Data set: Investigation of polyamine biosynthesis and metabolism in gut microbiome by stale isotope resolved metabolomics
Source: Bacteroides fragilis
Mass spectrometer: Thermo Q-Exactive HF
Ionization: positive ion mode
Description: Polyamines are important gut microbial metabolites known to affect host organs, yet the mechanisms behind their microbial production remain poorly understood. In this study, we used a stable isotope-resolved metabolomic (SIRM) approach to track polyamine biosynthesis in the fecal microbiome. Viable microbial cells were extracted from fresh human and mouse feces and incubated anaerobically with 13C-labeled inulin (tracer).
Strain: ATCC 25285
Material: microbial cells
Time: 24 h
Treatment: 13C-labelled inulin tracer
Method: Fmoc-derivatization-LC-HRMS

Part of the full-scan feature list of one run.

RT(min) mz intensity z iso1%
0.55 159.9692 1.2e7 - -
0.56 148.9771 8.9e6 1 2
0.62 120.0238 2.1e7 1 2
0.67 143.0397 1.5e7 - -
0.67 130.0081 1.2e7 1 4
0.69 158.0030 2.1e7 1 5
0.82 90.9772 1.8e7 - -
0.90 498.9011 3.7e7 1 9
0.90 702.8631 3.5e7 1 11
0.90 770.8504 3.0e7 1 14
0.90 804.8440 9.7e6 1 13
0.91 430.9137 6.4e7 1 8
0.91 566.8885 3.3e7 1 9
0.91 634.8758 3.1e7 1 12
0.91 838.8378 2.2e7 1 14
0.91 736.8567 1.2e7 1 12
0.91 906.8252 1.1e7 1 16
0.92 226.9514 2.2e8 1 4
0.92 362.9262 5.0e7 1 6
0.92 104.1074 4.6e7 1 5
0.92 158.9641 3.9e7 - -
0.92 90.9772 3.8e7 1 1
0.93 294.9389 1.1e7 - -
0.98 159.9981 1.9e8 - -
0.98 254.1612 1.2e7 1 12
0.98 499.9353 1.1e7 1 10
0.98 431.9479 1.1e7 1 10
0.99 295.9730 4.4e7 1 6
1.01 159.0278 9.5e6 1 6
1.02 364.9945 2.0e7 1 10
1.04 159.9981 3.8e8 1 5
1.04 297.0071 4.8e7 1 9
1.06 175.9721 1.2e7 - -
1.08 434.0160 3.6e7 1 13
1.08 571.0248 2.6e7 1 17
1.10 393.2095 3.4e7 1 20
1.10 525.2883 1.4e7 1 27
1.10 430.2437 1.0e7 1 22
1.11 120.0810 8.7e7 1 9
1.11 437.2358 3.4e7 1 19
1.11 86.0970 2.5e7 1 6
1.11 263.1391 2.0e7 1 15
1.11 305.1571 1.6e7 1 14
1.11 116.0345 8.8e6 - -
1.12 132.1020 7.3e7 1 8
1.12 349.1833 2.8e7 1 16
1.12 481.2620 2.3e7 1 23
1.13 166.0864 1.1e8 1 10
1.13 334.1550 1.8e7 - -
1.13 229.1548 1.4e7 1 12
1.14 188.0707 2.4e7 1 13
1.14 205.0973 1.8e7 - -
1.17 155.0816 3.2e7 1 7
1.17 169.0972 1.7e7 - -
1.19 197.1286 1.3e7 - -
1.27 86.0970 1.1e7 - -
1.27 255.0193 8.6e6 1 9
1.38 227.0244 1.1e7 - -
1.39 199.0295 8.5e6 - -
1.51 120.0239 1.7e7 - -
1.53 130.0081 9.3e6 - -
1.60 130.0081 1.1e7 - -
1.60 120.0810 1.1e7 - -
1.64 130.0081 1.1e7 - -
1.83 130.0081 1.2e7 - -
1.90 130.0081 1.3e7 - -
1.91 120.0239 2.5e7 - -
1.91 102.0135 8.6e6 - -
2.02 158.0030 2.6e7 - -
2.05 120.0238 2.4e7 - -
2.05 130.0081 1.4e7 - -
2.05 102.0135 9.2e6 - -
2.12 130.0081 1.3e7 - -
2.19 120.0238 2.5e7 - -
2.19 102.0134 8.9e6 - -
2.28 158.0029 2.7e7 - -
2.44 102.0134 8.4e6 - -
2.60 158.0029 2.5e7 - -
2.60 130.0081 1.5e7 1 3
2.60 120.0238 2.6e7 - -
2.79 130.0081 1.3e7 - -
2.87 120.0238 2.2e7 - -
2.88 158.0029 2.7e7 - -
3.03 120.0238 2.3e7 - -
3.04 130.0081 1.4e7 - -
3.13 158.0029 2.8e7 - -
3.16 120.0238 2.3e7 - -
3.16 130.0081 1.3e7 - -
3.26 130.0081 1.3e7 - -
3.26 102.0134 8.9e6 - -
3.32 102.0134 8.5e6 - -
3.33 120.0238 2.4e7 - -
3.33 197.1285 1.2e7 1 11
3.44 120.0238 2.4e7 1 2
3.44 130.0081 1.4e7 - -
3.45 102.0134 9.4e6 - -
3.66 227.1390 1.0e7 1 12
3.81 130.0081 1.2e7 - -
3.82 102.0134 8.7e6 - -
3.85 185.1285 1.1e7 1 10
3.89 120.0238 2.1e7 - -
3.89 130.0080 1.3e7 - -
3.93 120.0238 2.2e7 - -
3.93 130.0081 1.3e7 - -
3.93 102.0134 9.2e6 - -
4.02 102.0134 9.0e6 - -
4.12 243.1340 8.8e6 1 11
4.16 130.0081 1.1e7 - -
4.17 158.0029 2.8e7 - -
4.17 102.0134 8.6e6 - -
4.22 102.0134 8.6e6 - -
4.32 120.0238 1.9e7 - -
4.35 130.0081 1.1e7 - -
4.40 211.1441 7.2e7 1 12
4.44 102.0135 8.4e6 - -
4.46 130.0081 1.1e7 - -
4.50 120.0239 1.9e7 - -
4.51 430.2438 1.9e7 1 22
4.66 158.0029 2.5e7 - -
4.74 90.5264 8.8e6 - -
4.81 120.0238 1.6e7 - -
4.89 130.0081 1.1e7 - -
4.91 245.1285 8.4e7 1 15
5.10 213.1598 2.2e7 1 12
5.14 90.5264 9.4e6 - -
5.17 158.0029 2.5e7 - -
5.23 214.0655 1.2e7 1 12
5.28 130.0081 9.3e6 - -
5.28 90.5264 8.7e6 - -
5.35 130.0081 9.9e6 - -
5.42 214.0499 1.3e7 1 13
5.43 378.1448 3.6e7 1 24
5.46 158.0029 2.5e7 - -
5.48 90.5263 1.0e7 - -
5.49 120.0238 1.5e7 - -
5.49 130.0080 9.9e6 - -
5.49 99.5316 9.5e6 - -
5.56 120.0238 1.4e7 - -
5.57 90.5264 1.1e7 - -
5.57 99.5316 1.1e7 - -
5.57 130.0081 9.1e6 - -
5.60 334.1548 1.9e8 1 22
5.63 311.1754 2.8e7 1 21
5.63 338.0967 1.2e7 1 18
5.65 248.0498 2.2e7 - -
5.71 90.5264 1.2e7 - -
5.71 99.5316 1.1e7 - -
5.72 349.1911 9.0e6 1 26
5.77 90.5264 1.1e7 - -
5.77 99.5316 1.1e7 - -
5.79 325.1911 3.6e7 1 22
5.79 158.0029 2.4e7 - -
5.79 130.0081 1.1e7 - -
5.89 353.1972 3.2e7 1 21
5.90 441.2021 9.7e6 1 27
5.91 120.0238 1.6e7 - -
5.92 90.5264 9.1e6 - -
5.92 143.0397 3.7e7 1 5
5.92 255.0652 2.1e7 1 15
5.92 227.1754 1.2e7 - -
5.92 538.2484 9.2e6 1 31
5.92 219.1744 9.1e6 1 15
5.94 90.5264 1.4e7 - -
5.94 99.5316 1.3e7 - -
5.94 264.2323 1.2e7 1 21
5.94 130.0081 1.2e7 - -
5.94 261.1598 9.1e6 1 16
5.96 158.0029 2.8e7 1 5
6.00 120.0238 1.5e7 - -
6.02 257.0808 2.3e7 1 17
6.03 90.5264 1.1e7 - -
6.03 102.0134 8.6e6 - -
6.05 158.0029 2.6e7 - -
6.05 120.0238 1.5e7 - -
6.14 99.5316 9.2e6 - -
6.15 102.0135 8.5e6 - -
6.16 398.3418 9.9e6 - -
6.19 120.0238 1.6e7 - -
6.19 90.5264 1.1e7 - -
6.19 99.5316 9.9e6 - -
6.19 102.0135 8.8e6 - -
6.23 158.0029 3.0e7 - -
6.23 130.0081 1.1e7 - -
6.23 102.0134 8.7e6 - -
6.24 90.5264 1.1e7 - -
6.24 99.5316 9.1e6 - -
6.33 90.5264 1.1e7 - -
6.33 99.5316 1.0e7 - -
6.40 158.0029 2.7e7 - -
6.41 130.0081 1.0e7 - -
6.48 120.0238 1.3e7 - -
6.48 130.0081 1.0e7 - -
6.59 99.5316 1.1e7 - -
6.68 130.0081 9.1e6 - -
6.71 158.0029 2.7e7 - -
6.72 190.0863 9.0e6 1 13
6.73 99.5316 1.3e7 - -
6.73 120.0238 1.3e7 - -
6.76 274.2739 1.2e8 1 17
6.77 90.5264 1.3e7 - -
6.78 120.0238 1.2e7 - -
6.80 271.0601 2.0e7 1 16
6.80 130.0081 9.6e6 - -
6.81 318.3003 4.1e7 1 19
6.87 120.0238 1.2e7 - -
6.87 99.5316 1.1e7 - -
6.87 130.0081 9.1e6 - -
6.87 362.3264 8.8e6 1 21
6.88 248.1282 8.4e6 1 15
6.92 398.1711 3.0e7 1 24
6.99 258.2429 3.0e7 1 17
7.00 388.1213 3.0e7 1 22
7.00 90.5264 1.2e7 - -
7.00 99.5316 1.2e7 - -
7.06 158.0029 2.2e7 - -
7.11 434.1711 5.6e7 1 27
7.16 288.2897 4.9e7 1 18
7.16 90.5264 1.2e7 - -
7.17 408.1917 1.9e7 1 26
7.17 347.6056 1.3e7 - -
7.19 158.0029 2.0e7 - -
7.20 656.2569 4.9e7 1 40
7.20 363.6138 9.5e6 1 27
7.20 120.0238 9.5e6 - -
7.27 158.0029 2.0e7 - -
7.27 90.5264 1.4e7 - -
7.28 99.5316 1.2e7 - -
7.33 311.1389 1.6e7 1 20
7.42 422.2074 3.2e7 1 27
7.46 272.2584 2.0e7 1 20
7.51 354.1812 3.5e7 1 22
7.53 302.3053 7.2e7 1 20
7.57 346.3315 1.9e7 1 22
7.58 90.5264 1.2e7 - -
7.63 90.5263 1.2e7 - -
7.63 359.1137 1.2e7 1 22
7.63 99.5315 1.1e7 - -
7.70 158.0029 1.5e7 - -
7.71 298.2740 2.3e7 1 22
7.74 286.2738 5.3e8 1 20
7.74 143.0396 1.9e7 - -
7.74 99.5315 1.0e7 - -
7.74 90.5264 1.0e7 - -
7.75 330.3002 3.2e7 1 21
7.79 284.1281 1.5e7 - -
7.83 395.1601 1.5e7 1 25
7.87 157.0972 5.6e7 - -
7.88 337.1545 8.3e7 1 22
7.88 316.3210 3.7e7 1 20
7.88 358.1297 2.2e7 - -
7.88 641.3794 2.2e7 1 43
7.88 638.4526 2.0e7 1 49
7.88 359.1349 9.0e6 1 17
7.89 115.0869 1.4e7 - -
7.89 78.0192 1.1e7 - -
7.89 131.1180 9.4e6 - -
7.91 378.0947 2.3e7 1 20
7.92 373.1394 2.1e7 - -
7.93 356.1127 8.5e7 1 22
7.93 552.6391 2.3e7 2 67
7.93 116.0345 1.5e7 1 4
7.93 78.0192 1.4e7 1 3
7.94 448.2230 1.2e8 1 26
7.94 375.1679 9.1e7 - -
7.94 178.0347 3.0e7 1 5
7.94 252.1343 2.4e7 - -
7.94 711.2181 1.2e7 1 43
7.94 179.0821 1.2e7 - -
7.94 114.0916 1.0e7 - -
7.95 157.0972 1.5e8 - -
7.98 115.0869 2.6e7 1 6
7.98 705.3643 1.5e7 1 48
7.98 114.0916 1.2e7 1 10
7.98 377.1748 1.1e7 - -
7.99 353.1858 6.3e8 1 25
7.99 157.0972 1.8e8 1 9
7.99 131.1180 2.5e7 1 9
7.99 727.3463 1.4e7 1 55
7.99 391.1417 1.2e7 - -
8.00 450.2393 3.1e7 - -
8.03 451.2423 9.3e6 1 16
8.04 457.1870 3.0e7 1 26
8.07 270.2791 2.2e7 1 22
8.08 86.0606 2.3e7 - -
8.11 203.0596 1.1e7 2 27
8.15 652.4681 2.5e7 1 48
8.16 300.2896 2.9e8 1 23
8.16 675.2278 2.8e7 1 44
8.16 376.1717 2.3e7 - -
8.16 507.6778 1.6e7 2 74
8.16 345.1121 1.3e7 1 14
8.16 304.3031 1.1e7 - -
8.18 348.1205 1.2e8 1 20
8.18 625.4208 5.7e7 1 49
8.18 627.4275 2.0e7 1 31
8.18 302.0936 1.1e7 2 33
8.18 457.1724 1.0e7 1 23
8.19 211.0866 2.0e7 1 15
8.19 364.0950 1.9e7 1 25
8.21 689.2167 1.5e7 1 44
8.22 651.2697 3.4e7 1 41
8.23 326.1385 6.3e8 1 21
8.23 86.0606 1.9e8 1 5
8.23 104.0710 1.4e8 1 4
8.23 148.0604 1.3e8 1 6
8.23 435.1914 7.6e7 1 28
8.23 331.3400 4.2e7 1 11
8.23 282.1488 3.7e7 1 20
8.23 87.0446 3.2e7 1 5
8.23 421.6409 1.3e7 1 15
8.23 130.0500 1.0e7 - -
8.24 179.0928 1.3e7 - -
8.26 330.3365 1.9e8 - -
8.26 666.4837 1.6e7 - -
8.27 179.0854 2.1e9 1 16
8.27 374.3628 3.8e7 1 24
8.27 178.0778 3.1e7 - -
8.27 378.6225 1.4e7 2 41
8.28 473.2184 1.7e7 1 27
8.28 145.1335 2.8e7 - -
8.31 134.0448 1.5e7 1 7
8.32 86.0606 7.8e7 - -
8.33 367.2015 1.1e9 1 26
8.33 389.1834 2.1e8 1 26
8.33 171.1128 1.8e8 1 10
8.33 145.1336 3.2e7 1 11
8.33 405.1574 2.8e7 1 24
8.33 129.1024 2.0e7 1 9
8.33 733.3955 1.8e7 1 55
8.33 181.0648 9.6e6 1 16
8.34 90.0555 4.1e7 - -
8.35 334.1048 1.7e7 1 20
8.36 493.6620 1.1e7 2 69
8.37 312.1229 2.5e7 1 24
8.38 755.3774 2.1e7 1 48
8.39 680.4994 2.4e7 1 52
8.39 498.2386 1.7e7 1 35
8.40 486.6544 1.1e7 2 65
8.44 284.2948 1.4e7 - -
8.45 356.3522 1.3e7 - -
8.46 464.2544 4.8e7 1 31
8.47 682.5060 9.2e6 - -
8.47 443.1600 8.7e6 - -
8.48 104.0710 1.4e7 - -
8.51 314.3052 1.3e8 1 22
8.65 209.0598 1.6e7 1 6
8.66 218.0650 1.6e7 2 25
8.66 651.4365 1.2e7 - -
8.70 357.1120 1.7e7 2 55
8.71 338.1384 6.8e8 1 23
8.71 116.0708 3.0e8 1 5
8.71 160.0604 2.7e8 1 8
8.71 360.1205 1.5e8 1 22
8.71 114.0552 7.2e7 1 6
8.71 694.2431 3.7e7 2 91
8.71 294.1488 3.3e7 1 20
8.71 376.0946 3.3e7 1 22
8.71 525.6778 2.4e7 2 65
8.71 697.2519 1.5e7 1 54
8.71 713.2167 1.3e7 1 42
8.71 699.2278 1.2e7 1 53
8.74 351.1702 3.6e7 1 22
8.74 411.1912 8.5e6 - -
8.78 298.3104 1.3e7 - -
8.82 381.2172 8.2e7 1 28
8.82 185.1285 1.2e7 1 13
8.82 104.0710 8.9e6 1 7
8.83 403.1992 3.7e7 1 28
8.86 197.0598 7.8e7 1 14
8.89 329.2223 1.2e7 1 21
8.92 114.0553 1.5e7 - -
8.93 437.2072 1.2e7 1 31
8.94 358.3679 1.4e8 1 24
8.98 195.0806 4.2e7 1 16
8.98 402.3942 2.2e7 1 26
8.99 239.0703 1.3e7 1 17
8.99 167.0492 8.8e6 2 17
9.05 376.2595 9.5e6 1 21
9.08 133.0319 1.6e7 - -
9.10 226.0536 1.0e7 2 23
9.11 194.0483 1.1e7 1 7
9.11 576.6593 9.1e6 2 63
9.12 372.1264 1.9e8 1 23
9.12 133.0319 1.9e7 1 7
9.12 394.1084 1.5e7 1 23
9.12 391.0998 9.4e6 2 55
9.13 150.0584 8.1e7 1 6
9.15 440.4098 5.2e7 1 28
9.18 774.3472 8.7e6 1 46
9.18 752.3651 1.3e7 1 52
9.23 415.2115 7.3e7 1 28
9.23 219.0729 1.8e7 - -
9.23 432.2381 9.0e6 1 27
9.23 431.1602 8.8e6 1 30
9.24 340.1544 8.9e7 1 22
9.24 528.7014 1.7e7 2 66
9.24 359.1277 1.5e7 2 49
9.24 698.2745 1.3e7 2 90
9.24 679.3012 1.3e7 1 40
9.24 210.0676 1.2e7 - -
